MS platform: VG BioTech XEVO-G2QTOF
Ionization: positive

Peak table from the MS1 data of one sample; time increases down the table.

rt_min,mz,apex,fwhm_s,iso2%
13.03,155.994,1.3e2,11,-
13.03,91.505,1.2e2,7,-
13.04,140.991,2.1e2,3,-
13.04,138.978,1.6e2,6,-
13.04,140.948,1.3e2,11,-
13.04,142.994,1.3e2,4,-
13.04,185.959,1.3e2,8,-
13.04,138.479,1.2e2,8,-
13.05,142.960,3.1e2,7,-
13.06,234.953,2.5e2,8,-
13.06,143.043,1.8e2,7,-
13.06,156.991,1.6e2,8,-
13.07,241.880,3.0e2,5,-
13.07,111.985,2.7e2,8,-
13.07,144.985,2.0e2,7,-
13.07,184.963,1.5e2,8,-
13.07,219.928,1.4e2,9,-
13.07,185.965,1.3e2,4,-
13.11,199.990,3.8e2,10,-
13.11,193.927,2.6e2,8,-
13.11,126.959,1.3e2,6,-
13.12,154.967,3.3e2,5,-
13.12,236.941,2.2e2,10,-
13.12,140.952,1.6e2,8,-
13.12,170.966,1.5e2,2,-
13.13,159.969,3.0e2,4,-
13.13,180.990,2.2e2,11,-
13.13,131.969,1.5e2,7,-
13.14,202.953,4.7e2,11,-
13.14,234.947,2.9e2,15,-
13.14,242.887,1.3e2,4,-
13.16,111.968,1.4e2,14,-
13.16,184.959,1.2e2,8,-
13.17,156.965,4.1e2,9,-
13.18,126.964,1.4e2,6,-
13.18,275.887,2.2e2,6,-
13.18,186.978,1.4e2,6,-
13.18,172.953,1.2e2,6,-
13.19,143.961,2.4e2,7,-
13.19,140.993,2.0e2,4,-
13.19,114.971,1.5e2,3,-
13.21,126.954,1.4e2,9,-
13.24,145.930,2.1e2,5,-
13.24,242.980,1.2e2,9,-
13.25,241.881,1.9e2,13,-
13.25,115.964,1.3e2,3,-
13.26,208.945,1.3e2,4,-
13.27,137.964,1.9e2,9,-
13.27,172.956,1.3e2,5,-
13.28,163.937,1.4e2,7,-
13.28,96.958,1.3e2,5,-
13.28,96.960,3.3e2,12,-
13.28,128.970,3.0e2,4,-
13.28,147.929,1.7e2,4,-
13.28,139.987,1.4e2,5,-
13.28,172.994,1.2e2,3,-
13.28,210.935,1.2e2,4,-
13.29,187.958,1.4e2,7,-
13.30,111.983,1.8e2,8,-
13.30,184.963,1.4e2,11,-
13.32,102.012,1.4e2,8,-
13.33,159.959,2.8e2,6,-
13.33,193.928,1.5e2,2,-
13.33,184.989,3.5e2,7,-
13.33,114.966,1.8e2,3,-
13.33,126.952,1.4e2,5,-
13.38,241.889,1.3e2,5,-
13.39,202.953,2.2e2,11,-
13.39,193.920,1.5e2,4,-
13.39,128.974,1.4e2,2,-
13.39,139.987,1.4e2,8,-
13.39,131.969,1.4e2,7,-
13.40,186.980,1.6e2,3,-
13.41,201.955,1.6e2,8,-
13.41,236.940,1.4e2,9,-
13.41,172.973,1.3e2,5,-
13.41,208.942,1.3e2,5,-
13.42,114.971,1.9e2,7,-
13.42,275.893,1.8e2,9,-
13.42,183.988,1.4e2,8,-
13.42,148.972,1.2e2,5,-
13.43,149.931,1.3e2,7,-
13.43,161.967,1.2e2,16,-
13.44,169.977,2.5e2,7,-
13.44,148.977,1.2e2,6,-
13.45,180.987,1.9e2,4,-
13.45,241.883,1.5e2,7,-
13.47,107.949,2.8e2,7,-
13.47,111.020,2.7e2,4,-
13.48,186.979,1.5e2,6,-
13.51,145.927,3.5e2,6,-
13.52,145.954,1.9e2,6,-
13.52,125.960,1.3e2,5,-
13.53,187.964,1.6e2,8,-
13.54,182.961,3.0e2,8,-
13.54,154.990,2.2e2,7,-
13.54,136.952,2.1e2,2,-
13.54,183.986,1.6e2,3,-
13.54,97.969,3.6e2,8,-
13.54,171.992,2.7e2,3,-
13.54,275.887,1.2e2,5,-
13.55,142.960,4.4e2,24,-
13.55,193.930,1.6e2,2,-
13.55,126.953,1.4e2,1,-
13.55,140.995,1.3e2,3,-
13.55,114.963,1.2e2,3,-
13.56,169.976,2.8e2,1,-
13.57,147.930,1.7e2,4,-
13.57,154.988,1.6e2,5,-
13.57,97.967,3.8e2,3,-
13.57,171.988,2.5e2,3,-
13.58,145.930,3.0e2,3,-
13.58,169.972,1.4e2,2,-
13.58,164.946,1.3e2,7,-
13.58,161.969,1.7e2,11,-
13.58,241.883,1.7e2,5,-
13.58,136.947,1.3e2,2,-
13.59,140.996,1.8e2,2,-
13.60,258.886,3.0e2,6,-
13.60,169.978,1.3e2,2,-
13.61,145.955,2.2e2,6,-
13.61,117.936,2.2e2,5,-
13.62,163.943,3.0e2,4,-
13.62,146.936,2.3e2,5,-
13.62,193.918,1.5e2,4,-
13.62,184.986,3.5e2,6,-
13.62,145.927,2.9e2,6,-
13.62,187.959,2.2e2,4,-
13.63,130.009,2.7e2,4,-
13.67,136.950,3.6e2,5,-
13.67,182.961,2.4e2,4,-
13.67,169.975,1.6e2,4,-
13.67,145.923,1.4e2,8,-
13.68,100.931,2.0e2,5,-
13.68,140.998,1.6e2,5,-
13.68,164.945,1.3e2,5,-
13.69,163.939,4.4e2,15,-
13.69,160.968,1.2e2,3,-
13.69,117.933,3.0e2,22,-
13.69,161.968,2.1e2,6,-
13.70,102.016,2.0e2,2,-
13.70,126.972,1.3e2,2,-
13.71,97.969,4.0e2,10,-
13.71,235.869,1.8e2,3,-
13.71,131.932,1.6e2,2,-
13.73,107.950,2.8e2,5,-
13.73,158.003,2.9e2,4,-
13.73,258.882,2.6e2,2,-
13.73,182.960,2.2e2,3,-
13.73,156.968,2.1e2,2,-
13.73,180.992,1.3e2,2,-
13.73,140.993,1.2e2,2,-
13.74,184.986,2.8e2,3,-
13.74,199.990,1.4e2,2,-
13.74,183.987,1.3e2,5,-
13.75,142.960,4.6e2,6,-
13.75,140.998,1.3e2,5,-
13.75,160.965,1.2e2,1,-
13.76,145.930,3.3e2,7,-
13.76,258.889,1.7e2,4,-
13.76,235.874,1.4e2,5,-
13.76,171.992,1.2e2,5,-
13.78,263.863,1.6e2,7,-
13.78,145.924,1.3e2,3,-
13.81,97.970,2.9e2,4,-
13.81,187.962,2.2e2,5,-
13.81,102.013,1.3e2,4,-
13.82,143.965,1.7e2,3,-
13.82,142.964,3.0e2,3,-
13.82,241.885,1.3e2,4,-
13.83,136.952,3.7e2,11,-
13.83,156.963,1.6e2,5,-
13.83,246.860,1.8e2,2,-
13.84,128.946,2.9e2,2,-
13.84,246.866,1.5e2,4,-
13.84,145.925,1.3e2,1,-
13.84,172.978,1.5e2,6,-
13.85,154.962,1.7e2,5,-
13.85,145.951,2.0e2,3,-
13.85,235.865,1.3e2,3,-
13.86,145.928,3.0e2,2,-
13.86,140.995,1.3e2,3,-
13.86,258.883,1.3e2,3,-
13.86,131.929,1.3e2,4,-
13.87,183.987,1.4e2,2,-
13.87,241.889,1.3e2,3,-
13.87,142.961,3.9e2,3,-
13.88,164.949,2.7e2,5,-
13.88,187.966,1.7e2,2,-
13.89,172.979,1.4e2,3,-
13.89,158.002,3.0e2,9,-
13.89,100.930,1.3e2,3,-
13.90,169.973,1.3e2,4,-
13.90,96.962,1.3e2,2,-
13.90,157.999,1.8e2,7,-
13.90,180.990,1.5e2,3,-
13.90,193.932,1.4e2,4,-
13.92,143.960,3.2e2,5,-
13.92,182.961,2.1e2,4,-
13.92,187.960,2.0e2,3,-
13.93,145.954,1.9e2,4,-
13.93,241.884,1.7e2,5,-
13.96,107.950,3.8e2,3,-
13.96,146.936,4.7e2,19,-
13.96,130.009,1.8e2,5,-
13.97,145.931,2.0e2,6,-
13.97,116.946,1.7e2,4,-
13.98,258.884,2.2e2,9,-
13.98,114.967,1.2e2,6,-
13.98,187.961,2.2e2,2,-
13.99,156.962,1.7e2,2,-
13.99,235.871,1.4e2,3,-
14.00,258.889,1.6e2,3,-
14.01,130.006,2.0e2,2,-
14.01,186.980,1.5e2,3,-
14.01,117.934,2.9e2,7,-
14.01,149.937,1.6e2,2,-
14.02,114.964,1.4e2,4,-
14.02,142.960,4.6e2,8,-
14.02,136.953,4.2e2,8,-
14.02,187.964,2.4e2,4,-
14.03,164.947,3.4e2,3,-
14.03,143.955,2.2e2,3,-
14.04,235.876,1.3e2,5,-
14.05,146.938,4.1e2,3,-
14.05,145.925,2.5e2,6,-
14.05,184.982,2.3e2,7,-
14.06,146.933,2.6e2,2,-
14.07,107.954,1.3e2,3,-
14.08,184.986,3.1e2,14,-
14.08,193.927,1.2e2,3,-
14.11,235.870,1.6e2,5,-
14.11,154.965,1.3e2,4,-
14.11,241.883,1.6e2,5,-
14.13,161.970,1.6e2,10,-
14.13,184.961,1.5e2,2,-
14.15,147.935,1.4e2,3,-
14.16,164.952,1.5e2,2,-
14.16,187.966,1.4e2,2,-
14.16,184.963,1.3e2,1,-
14.17,182.963,2.2e2,3,-
14.17,114.969,1.7e2,4,-
14.18,145.929,4.4e2,3,-
14.18,184.982,2.3e2,2,-
14.18,142.955,1.7e2,4,-
14.18,164.951,1.2e2,2,-
14.19,142.964,3.2e2,2,-
14.19,100.932,1.3e2,4,-
14.19,136.950,2.8e2,2,-
14.19,107.947,2.5e2,2,-
14.19,131.972,1.2e2,3,-
14.20,187.961,1.6e2,3,-
14.20,169.976,1.3e2,2,-
14.21,97.969,3.0e2,7,-
14.21,131.966,1.4e2,4,-
14.21,106.992,1.5e2,2,-
14.22,139.962,3.1e2,13,-
14.22,164.947,1.8e2,5,-
14.23,96.960,1.9e2,4,-
14.23,202.949,1.2e2,2,-
14.24,142.956,2.1e2,5,-
14.27,136.952,2.5e2,6,-
14.27,169.979,1.6e2,3,-
14.27,102.011,1.2e2,5,-
14.27,158.003,2.7e2,4,-
14.28,184.985,2.3e2,6,-
14.29,146.937,3.0e2,2,-
14.29,145.957,1.7e2,3,-
14.30,130.008,2.5e2,2,-
14.32,156.968,1.4e2,3,-
14.32,139.965,1.8e2,3,-
14.33,156.965,2.4e2,5,-
14.33,145.954,2.1e2,3,-
14.33,128.970,2.0e2,3,-
14.33,187.965,1.5e2,3,-
14.34,130.004,1.7e2,3,-
14.34,143.957,4.0e2,3,-
14.34,145.928,3.5e2,4,-
14.34,158.004,2.5e2,1,-
14.34,182.961,1.5e2,6,-
14.35,131.965,1.3e2,3,-
14.36,142.957,2.3e2,3,-
14.36,235.872,1.7e2,2,-
14.36,184.960,1.4e2,2,-
14.37,159.965,3.9e2,3,-
14.37,146.934,2.6e2,3,-
14.37,156.968,2.2e2,1,-
14.37,164.952,1.2e2,2,-
14.37,89.939,1.8e2,1,-
14.38,171.992,1.7e2,7,-
14.38,263.865,1.3e2,3,-
14.38,184.987,1.6e2,3,-
14.39,107.950,3.6e2,9,-
14.39,241.884,1.5e2,2,-
14.39,161.972,1.5e2,3,-
14.39,169.976,1.4e2,4,-
14.39,164.947,1.3e2,7,-
14.42,117.934,4.0e2,9,-
14.42,142.963,2.0e2,4,-
14.42,140.995,1.5e2,4,-
14.42,96.958,1.4e2,4,-
14.42,136.956,1.2e2,4,-
14.43,117.937,2.6e2,5,-
14.43,130.007,2.6e2,7,-
14.43,161.967,1.6e2,2,-
14.43,158.001,2.9e2,11,-
14.43,184.982,2.5e2,3,-
14.43,136.949,1.6e2,2,-
14.44,241.883,1.2e2,3,-
14.45,146.936,2.2e2,2,-
14.46,223.064,1.2e2,2,-
14.47,117.931,1.8e2,3,-
14.47,102.011,1.2e2,2,-
14.49,184.985,2.4e2,8,-
14.50,106.989,1.2e2,1,-
14.50,171.993,1.2e2,2,-
14.50,182.960,1.4e2,5,-
14.51,142.964,2.6e2,2,-
14.51,161.970,1.4e2,4,-
14.51,143.957,2.7e2,2,-
14.52,139.963,3.6e2,5,-
14.52,182.981,2.9e2,2,-
14.52,136.954,1.5e2,5,-
14.52,149.930,1.5e2,4,-
14.56,142.961,3.0e2,9,-
14.56,97.968,2.7e2,4,-
14.56,96.960,2.3e2,6,-
14.56,156.965,2.3e2,4,-
14.56,154.966,1.4e2,4,-
14.56,281.051,1.2e2,4,-
14.58,158.002,3.5e2,7,-
14.58,145.955,2.3e2,2,-
14.58,147.929,1.4e2,4,-
14.59,146.938,2.1e2,3,-
14.59,182.958,1.6e2,3,-
14.59,169.978,1.3e2,4,-
14.60,130.005,1.3e2,2,-
14.60,136.955,1.3e2,2,-
14.61,145.926,2.8e2,4,-
14.61,107.950,3.5e2,6,-
14.62,187.960,1.5e2,3,-
14.62,153.128,1.4e2,6,-
14.63,303.883,1.6e2,3,-
14.63,258.887,1.2e2,3,-
14.63,159.961,2.1e2,2,-
14.64,161.967,1.4e2,9,-
14.64,145.930,3.0e2,2,-
14.64,96.963,1.4e2,2,-
14.64,142.965,1.4e2,2,-
14.65,142.960,2.2e2,10,-
14.65,161.972,1.5e2,5,-
14.65,140.995,1.2e2,5,-
14.66,154.964,1.4e2,2,-
14.68,145.953,1.4e2,4,-
14.68,97.971,1.4e2,2,-
14.68,107.949,3.4e2,7,-
14.68,143.955,3.3e2,7,-
14.68,136.952,2.3e2,5,-
14.69,146.931,1.2e2,6,-
14.72,159.967,4.1e2,4,-
14.72,154.961,1.5e2,4,-
14.72,275.883,1.2e2,3,-
14.73,140.994,1.3e2,2,-
14.74,112.954,1.4e2,3,-
14.76,89.941,1.3e2,3,-
14.76,96.957,1.2e2,5,-
14.77,107.952,2.0e2,4,-
14.78,159.961,2.3e2,5,-
14.78,157.998,1.8e2,5,-
14.79,156.965,2.1e2,9,-
14.79,146.936,2.3e2,3,-
14.79,145.955,1.5e2,3,-
14.80,143.959,4.3e2,9,-
14.80,139.960,2.1e2,2,-
14.80,158.006,1.7e2,4,-
14.80,140.995,1.4e2,3,-
14.81,128.948,3.6e2,2,-
14.81,159.966,4.3e2,3,-
14.81,130.006,1.9e2,2,-
14.81,223.063,1.3e2,3,-
14.82,136.952,1.7e2,2,-
14.83,161.969,1.3e2,6,-
14.84,236.937,1.3e2,3,-
14.84,142.958,2.2e2,3,-
14.85,186.983,1.2e2,4,-
14.88,97.967,3.1e2,4,-
14.88,145.929,3.1e2,14,-
14.88,171.992,1.5e2,6,-
14.88,102.012,1.2e2,7,-
14.89,149.928,1.6e2,1,-
14.89,145.953,1.9e2,2,-
14.89,131.966,1.3e2,3,-
14.89,136.951,1.3e2,2,-
14.90,106.992,1.3e2,2,-
14.90,258.887,2.0e2,2,-
14.90,128.970,1.3e2,2,-
14.90,147.934,1.3e2,2,-
14.91,142.961,2.3e2,3,-
14.91,156.964,1.7e2,2,-
14.91,145.934,1.7e2,3,-
14.91,89.939,1.2e2,1,-
14.92,130.007,2.4e2,2,-
14.92,182.962,1.5e2,6,-
14.92,191.934,1.2e2,3,-
14.92,241.886,1.2e2,2,-
14.93,139.968,1.7e2,3,-
14.94,145.927,2.8e2,3,-
14.95,158.000,2.5e2,3,-
14.95,140.997,1.5e2,1,-
14.96,97.970,2.3e2,3,-
14.96,199.985,2.4e2,1,-
14.96,145.951,2.0e2,2,-
14.97,169.976,1.4e2,1,-
14.97,142.956,2.3e2,2,-
